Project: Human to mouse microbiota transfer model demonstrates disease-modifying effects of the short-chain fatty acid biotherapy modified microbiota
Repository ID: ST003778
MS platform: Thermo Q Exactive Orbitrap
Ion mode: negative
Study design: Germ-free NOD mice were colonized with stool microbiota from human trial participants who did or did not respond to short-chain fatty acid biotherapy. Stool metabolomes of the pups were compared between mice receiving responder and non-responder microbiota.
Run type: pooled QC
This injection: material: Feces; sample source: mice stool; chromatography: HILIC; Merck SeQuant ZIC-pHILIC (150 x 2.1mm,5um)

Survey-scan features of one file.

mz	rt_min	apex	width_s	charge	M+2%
208.073	12.16	3.0e5	12	-	-
162.031	12.17	1.1e6	23	-	-
372.025	12.17	9.1e5	16	-	-
149.033	12.17	7.1e5	15	-	-
89.024	12.17	5.6e5	23	-	-
149.055	12.17	4.8e5	8	-	-
280.082	12.17	3.0e5	20	-	-
118.041	12.17	2.8e5	16	-	-
316.115	12.19	1.5e6	23	-	-
128.072	12.19	1.3e6	16	-	-
337.094	12.19	7.9e5	14	-	-
237.088	12.19	4.9e5	17	-	-
269.126	12.19	4.7e5	14	-	-
326.088	12.19	2.7e5	40	-	-
179.035	12.20	1.7e6	21	-	-
203.092	12.20	1.3e6	42	-	-
190.054	12.20	7.0e5	16	-	-
240.099	12.20	5.2e5	29	-	-
306.088	12.20	3.8e5	22	-	-
170.997	12.20	3.1e5	16	-	-
263.035	12.20	2.6e5	8	-	-
171.028	12.22	4.8e5	23	-	-
353.146	12.22	4.0e5	24	-	-
246.109	12.22	4.0e5	19	-	-
329.111	12.23	6.4e5	24	-	-
149.058	12.23	6.3e5	17	-	-
244.093	12.23	6.0e5	26	-	-
302.045	12.23	5.3e5	11	-	-
396.128	12.23	3.0e5	15	-	-
385.137	12.23	2.8e5	10	-	-
386.131	12.23	2.7e5	10	-	-
409.042	12.25	9.8e5	53	-	-
569.114	12.25	7.8e5	18	1	-
145.062	12.25	6.2e5	17	-	-
122.967	12.25	5.4e5	166	-	-
197.005	12.25	3.7e5	10	-	-
234.061	12.25	2.8e5	21	-	-
276.108	12.26	1.2e6	69	-	-
324.101	12.26	7.7e5	39	-	-
395.120	12.26	6.1e5	20	-	-
386.240	12.26	5.0e5	19	-	-
331.115	12.26	3.4e5	29	-	-
488.107	12.26	3.4e5	13	-	-
373.208	12.26	3.3e5	25	-	-
188.093	12.28	4.3e5	54	-	-
369.178	12.28	3.2e5	12	-	-
157.062	12.28	3.2e5	25	-	-
207.008	12.28	3.0e5	14	-	-
143.046	12.28	2.9e5	30	-	-
295.087	12.29	1.3e6	23	-	-
381.028	12.29	9.1e5	23	-	-
385.092	12.29	4.5e5	18	-	-
287.137	12.29	3.9e5	15	-	-
355.162	12.29	3.3e5	17	-	-
344.146	12.29	3.0e5	21	-	-
407.165	12.29	2.7e5	21	-	-
293.088	12.31	8.8e5	129	-	-
181.017	12.31	7.2e5	17	-	-
316.066	12.31	6.1e5	22	-	-
149.023	12.31	5.4e5	14	-	-
259.071	12.31	5.1e5	14	-	-
268.013	12.31	4.3e5	18	-	-
385.023	12.31	4.0e5	24	-	-
233.078	12.31	3.1e5	15	-	-
515.198	12.31	3.1e5	64	-	-
276.080	12.31	3.0e5	8	-	-
512.088	12.31	2.9e5	17	-	-
160.061	12.32	1.8e6	26	-	-
204.051	12.32	1.0e6	25	-	-
333.145	12.32	1.0e6	14	-	-
328.115	12.32	4.6e5	25	-	-
132.066	12.32	2.7e5	15	-	-
122.085	12.34	1.5e6	16	-	-
272.125	12.34	1.2e6	16	-	-
239.115	12.34	1.2e6	16	-	-
372.224	12.34	5.2e5	22	-	-
219.031	12.34	5.0e5	13	-	-
345.079	12.34	3.3e5	55	-	-
511.085	12.35	1.6e6	17	-	-
397.160	12.35	6.6e5	26	-	-
383.025	12.35	6.2e5	21	-	-
315.085	12.35	3.6e5	26	-	-
293.069	12.35	3.5e5	15	-	-
152.002	12.35	3.2e5	9	-	-
220.072	12.35	2.9e5	44	-	-
275.077	12.37	2.7e6	21	-	-
173.082	12.37	1.9e6	18	1	-
289.105	12.37	7.9e5	60	-	-
176.056	12.37	5.4e5	20	-	-
290.054	12.37	4.1e5	15	-	-
398.131	12.37	3.5e5	10	-	-
291.072	12.37	3.3e5	71	-	-
248.059	12.37	3.3e5	47	-	-
415.171	12.37	3.0e5	17	-	-
184.968	12.38	4.4e5	197	-	-
317.099	12.38	3.5e5	64	-	-
135.535	12.38	3.1e5	8	-	-
94.980	12.40	1.9e6	16	-	-
205.083	12.40	6.5e5	29	-	-
255.039	12.40	4.2e5	15	-	-
